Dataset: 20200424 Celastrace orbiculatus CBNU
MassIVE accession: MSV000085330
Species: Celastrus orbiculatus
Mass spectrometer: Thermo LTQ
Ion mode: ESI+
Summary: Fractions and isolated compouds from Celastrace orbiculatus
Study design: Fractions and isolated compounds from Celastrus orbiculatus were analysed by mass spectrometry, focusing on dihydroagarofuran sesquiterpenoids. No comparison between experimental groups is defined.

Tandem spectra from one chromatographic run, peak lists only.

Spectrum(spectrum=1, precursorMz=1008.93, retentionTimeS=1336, mz_array=[389.34,425.33,429.46,431.50,443.35,449.28,451.52,515.35,531.40,595.54,603.62,621.63,639.53,657.53,727.66,923.78,941.72,959.78], intensity_array=[0.05,0.05,0.06,0.05,0.04,0.49,0.05,0.08,0.07,0.06,0.06,0.36,0.84,0.95,0.55,0.65,1.00,0.11])

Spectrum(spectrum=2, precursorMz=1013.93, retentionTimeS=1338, mz_array=[729.55,963.86,964.94,969.96,970.95,981.87,995.92,996.87], intensity_array=[0.05,0.06,0.03,0.15,0.07,0.04,1.00,0.40])

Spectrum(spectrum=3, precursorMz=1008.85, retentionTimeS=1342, mz_array=[425.42,429.45,431.54,443.34,449.42,515.63,531.47,595.57,603.46,621.63,639.58,657.51,727.70,745.62,923.67,941.79,959.39,960.15], intensity_array=[0.05,0.09,0.08,0.09,0.40,0.09,0.11,0.06,0.10,0.45,0.91,1.00,0.51,0.05,0.73,0.94,0.11,0.05])

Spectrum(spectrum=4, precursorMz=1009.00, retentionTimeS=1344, mz_array=[413.41,429.44,443.29,449.45,497.46,515.31,595.60,603.55,615.36,621.54,639.55,657.61,727.68,745.67,905.71,923.78,941.79,959.82], intensity_array=[0.05,0.11,0.08,0.50,0.05,0.04,0.08,0.04,0.05,0.41,0.71,1.00,0.54,0.05,0.06,0.67,0.91,0.08])

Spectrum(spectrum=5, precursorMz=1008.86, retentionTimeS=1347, mz_array=[331.34,413.19,429.32,449.39,479.61,531.59,595.72,603.58,621.50,639.60,657.58,673.65,727.56,781.94,923.71,941.25,941.88,959.79], intensity_array=[0.06,0.07,0.09,0.43,0.09,0.06,0.07,0.08,0.34,0.93,0.84,0.15,0.53,0.12,0.88,0.07,1.00,0.14])

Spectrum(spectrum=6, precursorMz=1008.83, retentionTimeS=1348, mz_array=[425.34,431.46,443.46,449.33,515.46,531.39,533.33,595.66,603.58,615.32,621.58,639.64,657.60,727.69,923.82,941.22,941.83,959.82], intensity_array=[0.06,0.07,0.07,0.47,0.06,0.07,0.05,0.06,0.10,0.06,0.39,0.88,1.00,0.59,0.75,0.09,0.77,0.07])

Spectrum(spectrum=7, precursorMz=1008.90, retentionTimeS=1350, mz_array=[387.41,429.39,431.36,443.46,449.40,513.56,515.44,531.50,595.71,615.41,621.62,639.54,657.57,671.64,727.68,923.84,941.69,959.92], intensity_array=[0.05,0.05,0.05,0.06,0.42,0.09,0.12,0.08,0.05,0.06,0.33,0.81,1.00,0.06,0.43,0.58,0.81,0.10])

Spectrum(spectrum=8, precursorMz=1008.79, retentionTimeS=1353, mz_array=[429.30,431.46,443.50,449.32,451.48,497.45,513.61,515.49,531.40,595.65,621.54,639.47,657.54,689.75,727.81,923.85,941.80,959.85], intensity_array=[0.07,0.13,0.08,0.50,0.07,0.10,0.07,0.09,0.11,0.07,0.41,0.86,1.00,0.07,0.55,0.79,0.98,0.07])

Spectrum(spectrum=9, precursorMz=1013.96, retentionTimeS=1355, mz_array=[729.68,767.84,963.87,964.85,969.90,970.97,981.91,995.91,996.91], intensity_array=[0.05,0.02,0.04,0.03,0.15,0.09,0.02,1.00,0.40])

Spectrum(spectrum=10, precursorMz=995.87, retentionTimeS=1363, mz_array=[585.68,603.51,629.60,630.53,667.70,668.73,679.65,693.82,711.60,712.72,729.57,730.53,945.84,946.91,951.93,953.02,963.82,964.82], intensity_array=[0.10,0.04,0.24,0.04,0.16,0.04,0.03,0.04,1.00,0.16,0.18,0.03,0.09,0.03,0.57,0.15,0.14,0.04])

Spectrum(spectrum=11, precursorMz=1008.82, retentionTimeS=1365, mz_array=[331.34,425.52,429.37,431.47,443.49,449.40,515.43,531.48,595.56,603.49,621.59,639.49,657.56,671.55,727.66,923.76,941.70,959.83], intensity_array=[0.04,0.05,0.05,0.05,0.09,0.45,0.11,0.07,0.07,0.07,0.47,0.90,1.00,0.05,0.49,0.59,0.77,0.08])

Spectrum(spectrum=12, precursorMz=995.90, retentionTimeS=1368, mz_array=[585.68,597.67,603.56,629.53,630.68,667.63,668.63,679.47,711.60,712.63,729.68,730.65,749.93,945.85,951.92,953.01,963.86,964.86], intensity_array=[0.11,0.02,0.05,0.26,0.04,0.15,0.06,0.06,1.00,0.19,0.19,0.05,0.05,0.09,0.63,0.17,0.17,0.04])

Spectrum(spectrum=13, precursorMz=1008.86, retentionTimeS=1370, mz_array=[425.52,431.34,443.37,449.42,451.42,497.53,513.43,515.41,531.44,595.65,603.63,621.52,639.63,657.63,727.66,923.68,941.81,959.73], intensity_array=[0.04,0.04,0.09,0.47,0.05,0.05,0.06,0.08,0.11,0.07,0.06,0.43,0.96,1.00,0.51,0.72,0.86,0.12])

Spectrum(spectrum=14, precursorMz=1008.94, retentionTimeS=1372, mz_array=[387.47,425.43,429.44,431.43,443.52,449.42,513.36,515.47,531.36,615.25,621.55,639.51,657.58,727.58,905.70,923.77,941.71,959.79], intensity_array=[0.05,0.06,0.07,0.08,0.07,0.57,0.05,0.05,0.07,0.07,0.59,1.00,0.93,0.43,0.08,0.78,0.80,0.10])

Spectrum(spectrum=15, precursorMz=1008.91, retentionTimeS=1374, mz_array=[429.43,431.46,443.48,449.42,513.40,515.62,531.48,577.56,595.52,603.60,621.60,639.60,657.62,727.21,727.83,923.77,941.74,959.72], intensity_array=[0.07,0.05,0.08,0.39,0.06,0.04,0.07,0.05,0.06,0.07,0.45,0.67,1.00,0.09,0.33,0.59,0.73,0.09])

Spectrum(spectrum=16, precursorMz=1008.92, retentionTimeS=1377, mz_array=[389.31,405.49,429.47,443.38,449.35,469.30,515.45,531.18,533.50,595.68,613.51,621.50,639.59,657.50,727.68,923.75,941.79,959.72], intensity_array=[0.09,0.04,0.04,0.09,0.43,0.07,0.12,0.07,0.03,0.05,0.03,0.38,0.70,1.00,0.36,0.65,0.91,0.08])

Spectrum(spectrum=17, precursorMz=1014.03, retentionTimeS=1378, mz_array=[729.58,963.86,964.96,969.91,970.89,981.88,995.89,997.00], intensity_array=[0.05,0.04,0.02,0.16,0.10,0.03,1.00,0.48])

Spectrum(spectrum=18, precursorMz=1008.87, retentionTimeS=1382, mz_array=[387.47,389.53,429.44,431.33,443.46,449.35,513.43,515.42,577.69,595.37,621.61,639.53,657.65,727.73,745.69,923.77,941.69,959.80], intensity_array=[0.04,0.05,0.11,0.08,0.08,0.57,0.06,0.12,0.04,0.05,0.48,1.00,0.96,0.46,0.06,0.78,0.96,0.09])

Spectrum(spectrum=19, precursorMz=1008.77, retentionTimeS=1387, mz_array=[331.41,429.42,443.41,449.43,497.45,513.39,515.33,531.42,595.61,603.61,621.64,639.61,657.56,671.59,727.63,923.73,941.74,960.01], intensity_array=[0.07,0.05,0.08,0.59,0.06,0.06,0.07,0.07,0.07,0.09,0.38,1.00,0.94,0.05,0.44,0.76,0.84,0.07])

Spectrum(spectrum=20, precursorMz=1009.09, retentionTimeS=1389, mz_array=[405.41,413.47,431.69,449.42,453.45,497.33,531.11,577.65,585.38,603.64,621.65,639.54,655.33,657.61,727.68,923.83,941.68,959.71], intensity_array=[0.06,0.07,0.06,0.35,0.06,0.08,0.14,0.09,0.05,0.10,0.41,0.82,0.06,1.00,0.37,0.74,0.87,0.20])

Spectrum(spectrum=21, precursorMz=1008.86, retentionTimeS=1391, mz_array=[425.46,429.38,431.43,443.39,449.46,497.48,513.52,515.30,531.50,595.40,603.63,621.63,639.51,657.58,727.71,923.76,941.78,959.65], intensity_array=[0.07,0.11,0.05,0.08,0.45,0.06,0.06,0.09,0.07,0.05,0.05,0.48,0.88,1.00,0.44,0.73,0.89,0.07])

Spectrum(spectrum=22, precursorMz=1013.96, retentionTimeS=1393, mz_array=[729.73,767.72,963.93,964.93,969.95,970.99,981.82,995.87,996.98], intensity_array=[0.07,0.02,0.05,0.03,0.20,0.07,0.03,1.00,0.44])

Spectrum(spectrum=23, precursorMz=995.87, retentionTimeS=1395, mz_array=[585.57,586.54,603.52,629.58,630.58,661.65,667.67,668.62,679.63,693.62,711.61,712.71,729.65,945.88,951.87,952.92,963.93,964.82], intensity_array=[0.11,0.04,0.04,0.32,0.05,0.03,0.16,0.03,0.05,0.05,1.00,0.21,0.19,0.06,0.52,0.18,0.14,0.04])

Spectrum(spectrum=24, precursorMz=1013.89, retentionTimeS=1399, mz_array=[729.55,963.95,964.83,969.91,970.99,981.90,995.87,996.90], intensity_array=[0.05,0.04,0.02,0.14,0.08,0.02,1.00,0.33])

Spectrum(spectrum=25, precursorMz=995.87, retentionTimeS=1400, mz_array=[585.59,603.56,629.64,661.68,667.53,679.48,693.74,711.64,712.72,729.62,749.80,946.04,951.82,952.86,963.80,964.98], intensity_array=[0.11,0.07,0.26,0.04,0.15,0.03,0.02,1.00,0.16,0.15,0.03,0.05,0.59,0.31,0.21,0.04])

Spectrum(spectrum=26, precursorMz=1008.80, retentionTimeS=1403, mz_array=[331.35,413.40,425.37,429.38,431.51,443.44,449.40,513.42,515.50,531.36,603.51,621.60,639.61,657.65,727.72,923.81,941.76,959.69], intensity_array=[0.06,0.05,0.08,0.08,0.06,0.10,0.47,0.06,0.07,0.07,0.05,0.42,0.77,1.00,0.50,0.77,0.95,0.13])

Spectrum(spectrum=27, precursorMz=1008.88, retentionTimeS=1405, mz_array=[387.47,389.36,425.44,429.47,431.48,443.39,449.42,515.26,531.58,603.70,621.58,639.64,657.54,727.68,923.73,941.25,941.85,959.78], intensity_array=[0.06,0.06,0.06,0.06,0.04,0.08,0.36,0.06,0.05,0.05,0.33,0.75,1.00,0.38,0.65,0.06,0.81,0.07])

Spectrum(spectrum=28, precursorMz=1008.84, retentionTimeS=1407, mz_array=[331.29,425.43,429.40,431.36,443.47,449.36,515.26,531.39,577.65,603.58,621.59,639.57,657.60,671.59,727.64,923.83,941.69,959.93], intensity_array=[0.08,0.07,0.06,0.08,0.09,0.56,0.06,0.07,0.06,0.09,0.48,0.99,1.00,0.06,0.64,0.85,0.92,0.08])

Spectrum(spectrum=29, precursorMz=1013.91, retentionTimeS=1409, mz_array=[729.63,963.91,964.90,969.92,970.98,982.03,995.86,996.91], intensity_array=[0.05,0.05,0.03,0.16,0.08,0.06,1.00,0.44])

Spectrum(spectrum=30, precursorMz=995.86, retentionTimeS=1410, mz_array=[579.66,585.68,603.58,629.61,630.69,667.66,668.74,679.46,711.64,712.69,729.66,730.61,749.81,945.91,951.88,953.03,963.93,964.90], intensity_array=[0.03,0.09,0.04,0.29,0.04,0.17,0.03,0.05,1.00,0.15,0.14,0.03,0.04,0.07,0.61,0.19,0.15,0.04])

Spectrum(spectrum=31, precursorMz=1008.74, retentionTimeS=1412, mz_array=[425.45,429.41,431.38,443.51,449.32,451.41,515.40,531.30,533.50,595.54,621.60,639.64,657.58,671.78,727.58,923.79,941.79,959.78], intensity_array=[0.06,0.06,0.06,0.09,0.61,0.06,0.11,0.07,0.07,0.07,0.49,0.99,1.00,0.05,0.53,0.80,0.95,0.08])

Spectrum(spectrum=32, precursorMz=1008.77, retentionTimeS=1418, mz_array=[389.36,429.41,431.45,443.43,449.46,515.47,531.44,533.45,577.59,603.63,621.54,639.55,657.52,671.64,727.64,923.73,941.78,959.68], intensity_array=[0.04,0.06,0.06,0.05,0.48,0.08,0.06,0.04,0.04,0.05,0.49,0.79,1.00,0.05,0.45,0.53,0.86,0.11])

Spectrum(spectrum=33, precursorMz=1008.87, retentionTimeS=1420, mz_array=[331.32,413.45,425.43,429.25,431.39,443.50,449.38,515.44,531.48,595.59,603.57,621.54,639.60,657.52,727.66,923.80,941.73,959.83], intensity_array=[0.05,0.06,0.05,0.07,0.06,0.06,0.48,0.05,0.08,0.09,0.11,0.39,0.78,1.00,0.35,0.58,0.82,0.10])

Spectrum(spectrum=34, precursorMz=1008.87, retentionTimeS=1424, mz_array=[331.31,413.44,425.29,429.43,431.40,443.40,449.40,515.49,531.41,595.59,603.59,621.54,639.54,657.56,727.71,923.71,941.78,959.82], intensity_array=[0.05,0.04,0.05,0.06,0.06,0.07,0.45,0.10,0.07,0.05,0.06,0.46,0.81,1.00,0.50,0.69,0.93,0.11])

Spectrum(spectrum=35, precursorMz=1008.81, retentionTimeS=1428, mz_array=[389.45,425.37,429.35,431.43,443.40,449.33,497.47,515.39,531.37,595.68,603.52,621.55,639.62,657.65,727.66,923.72,941.69,959.69], intensity_array=[0.05,0.05,0.05,0.07,0.07,0.45,0.06,0.07,0.06,0.06,0.08,0.39,0.77,1.00,0.54,0.62,0.96,0.09])

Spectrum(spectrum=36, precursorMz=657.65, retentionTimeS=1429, mz_array=[375.36,429.45,431.47,443.47,449.44,451.46,459.45,469.43,473.57,495.59,513.64,531.60,565.58,577.52,595.47,603.59,621.58,639.65], intensity_array=[0.05,0.07,0.05,0.05,0.05,0.12,0.04,0.07,0.07,0.04,0.05,0.06,0.04,0.03,0.09,0.05,0.11,1.00])

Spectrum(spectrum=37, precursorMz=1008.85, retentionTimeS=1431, mz_array=[331.35,429.47,431.42,443.45,449.40,515.47,531.42,577.48,603.67,621.57,639.60,657.60,671.62,727.68,905.72,923.73,941.77,959.65], intensity_array=[0.07,0.08,0.08,0.13,0.50,0.08,0.05,0.04,0.04,0.42,0.85,1.00,0.07,0.38,0.04,0.75,0.86,0.11])

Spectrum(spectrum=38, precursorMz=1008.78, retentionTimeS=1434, mz_array=[425.48,429.53,431.42,443.44,449.35,515.51,531.30,577.64,595.60,603.54,621.58,639.54,657.63,671.59,727.62,923.76,941.65,959.83], intensity_array=[0.04,0.07,0.08,0.09,0.49,0.07,0.07,0.05,0.06,0.08,0.47,0.85,1.00,0.05,0.51,0.69,0.91,0.12])

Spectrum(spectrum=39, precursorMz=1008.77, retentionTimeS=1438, mz_array=[425.42,431.44,443.43,449.39,497.51,515.43,531.40,595.62,603.53,621.56,639.51,657.55,727.71,905.74,923.79,941.21,941.82,959.76], intensity_array=[0.05,0.08,0.07,0.47,0.06,0.07,0.06,0.06,0.07,0.37,0.82,1.00,0.49,0.05,0.61,0.09,0.75,0.08])

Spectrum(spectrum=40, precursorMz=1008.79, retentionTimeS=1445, mz_array=[425.40,429.33,431.38,443.49,449.43,497.41,513.43,515.47,531.44,577.57,603.61,621.59,639.56,657.52,727.61,923.79,941.72,959.71], intensity_array=[0.05,0.07,0.06,0.07,0.49,0.05,0.05,0.09,0.06,0.05,0.06,0.41,0.84,1.00,0.48,0.67,0.96,0.09])

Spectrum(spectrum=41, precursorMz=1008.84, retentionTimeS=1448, mz_array=[331.26,425.49,431.41,443.44,449.39,497.55,515.43,531.57,595.62,603.60,621.60,639.59,657.62,671.76,727.72,923.73,941.70,959.71], intensity_array=[0.04,0.05,0.07,0.08,0.44,0.04,0.05,0.06,0.04,0.06,0.49,0.88,1.00,0.04,0.50,0.75,0.86,0.13])

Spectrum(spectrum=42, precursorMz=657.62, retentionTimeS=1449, mz_array=[247.16,255.47,391.49,401.28,425.44,429.37,443.35,445.51,449.50,469.54,513.43,531.46,577.58,595.73,603.50,613.64,621.52,639.59], intensity_array=[0.04,0.03,0.04,0.05,0.09,0.09,0.11,0.05,0.09,0.05,0.06,0.03,0.06,0.05,0.03,0.12,0.07,1.00])

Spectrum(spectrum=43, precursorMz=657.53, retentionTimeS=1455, mz_array=[249.14,279.26,301.37,307.21,329.40,343.54,389.44,425.50,429.38,449.36,461.27,469.52,487.45,513.44,577.64,603.70,621.59,639.60], intensity_array=[0.04,0.04,0.05,0.05,0.04,0.05,0.04,0.16,0.10,0.13,0.05,0.04,0.07,0.09,0.04,0.04,0.17,1.00])

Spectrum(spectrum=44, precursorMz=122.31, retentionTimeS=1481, mz_array=[101.91,110.16,110.81], intensity_array=[1.00,0.11,0.13])
